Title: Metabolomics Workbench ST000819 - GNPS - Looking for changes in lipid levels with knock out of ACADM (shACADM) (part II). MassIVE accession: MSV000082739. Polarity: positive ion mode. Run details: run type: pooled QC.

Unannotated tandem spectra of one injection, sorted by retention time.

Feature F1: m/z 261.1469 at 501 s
{"peaks": [[81.0700,5],[88.1100,7],[98.9783,100],[99.9785,41],[140.0003,40],[141.0043,25],[142.0344,4],[158.9972,22],[159.0318,14],[159.9979,21],[160.0368,23],[178.0491,8],[184.0616,8],[201.0565,11],[243.2039,15],[244.1172,9],[244.1403,6],[244.1574,15],[244.1921,23]]}

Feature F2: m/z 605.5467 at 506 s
{"peaks": [[236.2384,4],[252.2677,10],[253.2721,8],[264.2692,100],[265.2723,82],[279.1133,6],[282.2799,17],[283.2830,12],[340.3558,5],[575.5880,7],[587.5951,38]]}

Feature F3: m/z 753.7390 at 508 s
{"peaks": [[132.1379,99],[392.2907,5],[671.6123,50],[753.7408,100]]}

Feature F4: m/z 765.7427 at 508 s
{"peaks": [[118.1225,63],[264.2674,3],[580.5381,9],[630.6060,6],[648.6140,3],[671.6064,3],[765.7416,100]]}

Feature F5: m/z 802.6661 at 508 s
{"peaks": [[184.0726,9],[219.1737,8],[220.1792,3],[644.5776,2],[661.6135,31],[671.5775,2],[671.6160,4],[742.5602,2],[785.5223,3],[802.6601,100]]}

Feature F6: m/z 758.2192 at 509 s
{"peaks": [[147.0656,1],[207.0313,1],[221.0838,3],[266.9979,1],[281.0512,15],[295.1036,1],[326.9656,1],[341.0186,6],[355.0709,5],[415.0367,5],[429.0880,8],[503.1068,13],[741.1926,1],[758.2205,100]]}

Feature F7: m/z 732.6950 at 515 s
{"peaks": [[59.0629,8],[184.0725,20],[313.2729,1],[591.5521,1],[591.6085,4],[631.6352,1],[633.6327,1],[647.6182,4],[656.6243,2],[672.6212,3],[674.6226,1],[697.6268,3],[697.6874,1],[732.6981,100]]}

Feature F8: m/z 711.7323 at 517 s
{"peaks": [[59.0621,1],[60.0673,1],[76.0767,1],[88.1135,18],[591.5303,2],[620.6146,3],[620.6286,2],[624.6138,2],[624.6378,5],[624.6576,2],[650.6649,2],[676.6042,1],[711.7277,100]]}

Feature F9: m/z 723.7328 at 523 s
{"peaks": [[59.0632,6],[88.1119,16],[132.1394,3],[249.2539,5],[313.2680,4],[579.3594,4],[580.3623,4],[600.6257,4],[603.5443,4],[608.5528,4],[618.6207,11],[625.5152,9],[631.6111,4],[632.6321,3],[636.6389,3],[650.6378,5],[663.4511,4],[706.5026,75],[706.6307,4],[723.7252,100]]}

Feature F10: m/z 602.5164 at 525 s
{"peaks": [[88.1135,32],[212.1193,3],[313.2789,3],[314.2797,5],[315.2810,3],[417.2438,1],[537.2657,1],[567.5619,29],[584.5446,2],[585.5746,18],[602.5182,100]]}

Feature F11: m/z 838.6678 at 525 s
{"peaks": [[365.3040,1],[391.3200,4],[448.3543,2],[474.3706,1],[653.5480,8],[697.6470,28],[761.5078,2],[773.5472,2],[838.6654,100]]}

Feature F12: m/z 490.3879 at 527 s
{"peaks": [[88.1158,5],[100.1131,35],[165.0910,7],[207.1000,23],[473.2804,11],[473.3994,73],[490.3930,100]]}

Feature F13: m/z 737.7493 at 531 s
{"peaks": [[88.1135,55],[264.2685,9],[614.6228,4],[632.6324,52],[650.6426,22],[737.7451,100]]}

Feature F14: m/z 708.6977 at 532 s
{"peaks": [[59.0637,40],[264.2675,3],[632.6323,16],[650.6464,3],[706.4381,2],[708.6942,100]]}

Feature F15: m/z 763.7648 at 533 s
{"peaks": [[59.0637,1],[88.1133,18],[184.0732,4],[185.0680,1],[264.2688,3],[282.2853,1],[447.3265,6],[578.5178,2],[632.6203,5],[632.6469,1],[650.6411,1],[655.5359,1],[658.6500,15],[658.6857,1],[676.6541,5],[745.6090,1],[763.7610,100]]}

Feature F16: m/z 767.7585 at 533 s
{"peaks": [[118.1230,58],[632.6344,12],[650.6401,4],[767.7568,100]]}

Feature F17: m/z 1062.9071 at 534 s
{"peaks": [[413.2621,13],[672.6262,100],[1062.8942,70]]}

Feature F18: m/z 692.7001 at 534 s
{"peaks": [[59.0630,11],[577.5177,100],[672.6288,11],[675.5010,10],[675.6351,6],[692.7024,94]]}

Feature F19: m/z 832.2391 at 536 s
{"peaks": [[184.0729,9],[221.0842,4],[281.0518,6],[295.1026,1],[341.0179,2],[355.0699,21],[415.0356,2],[429.0875,4],[503.1092,4],[577.1268,2],[815.2121,1],[832.2413,100]]}

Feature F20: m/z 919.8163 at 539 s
{"peaks": [[184.0720,6],[832.7134,100],[861.7412,5],[919.8100,12]]}

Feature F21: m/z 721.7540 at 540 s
{"peaks": [[59.0645,3],[88.1133,25],[184.0752,5],[290.2829,2],[311.2536,2],[313.2695,1],[369.3367,1],[397.2668,4],[397.2961,2],[448.3754,1],[450.3899,2],[579.5386,4],[580.5323,10],[606.5545,24],[634.6466,10],[634.6686,3],[635.6630,2],[653.6679,16],[658.6437,13],[658.6745,2],[676.6490,5],[685.6591,1],[686.6191,28],[703.6849,2],[704.4996,2],[704.6179,8],[704.6729,2],[721.7477,100]]}

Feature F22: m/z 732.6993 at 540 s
{"peaks": [[74.0981,1],[88.1132,10],[120.9936,1],[184.0728,26],[193.0170,2],[373.2764,3],[430.3307,1],[445.3028,2],[463.3068,5],[674.6498,2],[715.5942,20],[732.7017,100]]}

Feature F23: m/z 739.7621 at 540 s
{"peaks": [[88.1136,27],[634.6489,6],[652.6588,17],[739.7653,100]]}

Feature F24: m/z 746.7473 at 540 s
{"peaks": [[59.0653,1],[88.1135,9],[102.1284,4],[184.0740,10],[287.2386,1],[339.2914,1],[395.3605,1],[408.3698,1],[425.3621,2],[445.3286,1],[605.5521,18],[631.5544,3],[631.5807,2],[659.6489,2],[711.6152,2],[711.6709,1],[729.6353,5],[746.7455,100]]}

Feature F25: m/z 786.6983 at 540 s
{"peaks": [[88.1131,11],[132.1360,2],[184.0735,37],[185.0809,2],[392.2896,3],[699.6018,3],[726.6022,2],[784.0928,2],[786.6992,100]]}

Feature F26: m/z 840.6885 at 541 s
{"peaks": [[184.0730,1],[339.2884,11],[365.3062,2],[367.3180,1],[393.3302,2],[448.3622,1],[462.3011,1],[474.3713,1],[476.3833,2],[502.4044,9],[655.5654,15],[677.6390,3],[699.6649,10],[753.5591,1],[763.4912,1],[763.5178,1],[775.5238,2],[781.5615,1],[782.5776,1],[793.5466,2],[822.7197,1],[823.7494,1],[840.6806,100]]}

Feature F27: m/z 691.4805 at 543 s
{"peaks": [[59.0658,1],[177.1269,1],[184.0706,1],[233.1904,3],[235.0559,1],[279.2863,1],[291.1153,2],[301.0712,1],[314.2857,1],[324.3238,1],[347.1765,16],[350.3350,3],[403.2389,13],[413.2644,1],[459.3005,9],[485.3135,1],[550.5008,1],[576.5032,10],[656.4135,1],[661.6568,2],[673.6652,10],[674.4791,2],[674.5304,1],[674.6154,1],[691.4851,100]]}

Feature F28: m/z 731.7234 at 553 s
{"peaks": [[74.0977,25],[184.0725,3],[264.2643,1],[575.4981,2],[601.5316,3],[602.5259,1],[696.6377,2],[696.6703,2],[714.6205,2],[714.6463,5],[731.7274,100]]}

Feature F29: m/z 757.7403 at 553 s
{"peaks": [[83.0855,1],[100.1125,20],[337.2404,5],[338.2449,3],[697.5911,14],[757.7440,100]]}

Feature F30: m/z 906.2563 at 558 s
{"peaks": [[207.0334,1],[221.0856,3],[281.0509,2],[295.1025,1],[341.0182,3],[355.0703,10],[415.0414,1],[429.0883,16],[503.1022,1],[889.2292,2],[906.2585,100]]}

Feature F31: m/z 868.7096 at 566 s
{"peaks": [[59.0620,1],[74.0998,2],[88.1173,1],[184.0716,1],[185.0828,1],[425.3312,1],[449.3643,1],[467.3702,1],[504.4166,1],[523.4626,3],[523.4827,2],[549.4756,2],[549.4979,2],[551.4951,3],[551.5201,1],[565.5511,1],[567.4742,1],[577.5159,10],[578.5284,1],[578.5389,1],[579.5211,4],[683.5956,8],[691.6783,1],[705.6826,5],[727.7053,2],[787.3221,1],[803.4629,1],[803.4945,1],[808.5959,1],[810.5925,6],[827.6686,3],[833.7482,7],[835.5806,1],[851.6318,1],[851.7707,3],[868.7225,100]]}

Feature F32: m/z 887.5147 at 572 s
{"peaks": [[159.0794,1],[184.0723,2],[215.1418,1],[279.1106,2],[335.1805,1],[347.1801,1],[373.1563,5],[429.2184,11],[441.2923,2],[459.3007,1],[505.2468,1],[549.4851,1],[550.4938,2],[576.5010,1],[600.5065,1],[617.3757,3],[630.5732,1],[635.3931,1],[681.3579,1],[746.7188,2],[804.5038,2],[827.5795,1],[827.7018,2],[836.5619,1],[852.5907,2],[870.6349,1],[870.7403,1],[887.5134,100]]}

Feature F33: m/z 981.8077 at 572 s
{"peaks": [[184.0728,4],[291.2317,3],[656.4980,5],[964.7322,63],[981.8035,100]]}

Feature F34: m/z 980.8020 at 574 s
{"peaks": [[184.0725,4],[291.2302,6],[655.4926,10],[963.7260,92],[980.7969,100]]}

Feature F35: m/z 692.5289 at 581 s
{"peaks": [[577.5165,100],[675.4938,6],[692.5224,38]]}

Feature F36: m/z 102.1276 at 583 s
{"peaks": [[58.0691,40],[60.0482,37],[60.0846,19],[72.0831,9],[74.0993,27],[102.1292,100]]}

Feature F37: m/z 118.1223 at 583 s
{"peaks": [[58.0673,11],[72.0842,15],[86.0979,100],[100.1123,5],[101.1201,12],[118.1220,89]]}

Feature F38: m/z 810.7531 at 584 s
{"peaks": [[59.0650,1],[88.1131,13],[184.0739,3],[527.3989,1],[750.6545,1],[751.5204,1],[759.5729,1],[792.7720,1],[793.7561,1],[810.7446,100]]}

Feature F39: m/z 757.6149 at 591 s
{"peaks": [[165.0907,29],[205.1217,1],[269.2262,12],[429.3732,10],[481.4049,29],[541.4232,1],[697.5918,15],[757.6117,100]]}

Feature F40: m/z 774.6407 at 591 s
{"peaks": [[165.0910,27],[269.2263,14],[429.3723,10],[481.4037,28],[697.5911,14],[757.6127,100],[774.6377,23]]}
